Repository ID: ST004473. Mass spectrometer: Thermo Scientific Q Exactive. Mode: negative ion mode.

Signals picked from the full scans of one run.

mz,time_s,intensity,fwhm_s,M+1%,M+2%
98.949,114,1.8e6,12,-,-
265.148,116,3.9e6,10,12,4
473.283,116,3.1e6,10,29,-
325.185,118,1.4e7,9,19,4
311.169,118,1.3e7,9,19,4
339.200,118,7.6e6,9,21,-
172.991,118,2.2e6,13,7,5
297.153,119,4.5e6,9,16,-
252.968,120,4.4e6,7,17,-
251.969,120,6.0e6,7,17,-
224.919,121,2.7e6,11,8,67
279.615,127,2.9e6,6,29,-
355.286,127,2.2e6,12,23,-
248.080,128,9.0e6,6,26,-
165.056,129,1.9e6,7,9,-
313.239,132,6.1e6,6,20,2
396.348,133,3.1e6,5,25,-
423.385,133,1.9e6,6,-,-
327.233,134,1.7e8,5,25,-
365.343,134,6.5e6,6,27,-
769.503,134,5.4e6,6,44,14
215.165,134,1.7e6,6,-,-
329.240,134,4.5e6,5,8,-
339.327,134,2.2e6,5,-,-
355.265,134,2.2e6,4,27,-
337.311,134,2.1e6,5,23,-
267.088,135,3.2e6,5,14,-
331.264,135,1.3e7,5,24,3
381.338,135,6.1e6,5,-,-
311.296,135,4.8e6,5,-,-
631.474,135,3.0e6,3,43,-
607.474,135,2.5e6,3,39,-
409.333,135,2.1e6,5,-,-
303.233,136,2.7e8,5,22,2
329.249,136,3.1e7,5,23,2
309.280,136,1.5e7,5,21,3
611.505,136,2.4e6,3,-,-
305.249,136,1.8e7,5,23,3
587.505,136,5.9e6,3,40,16
297.280,136,8.5e6,6,22,-
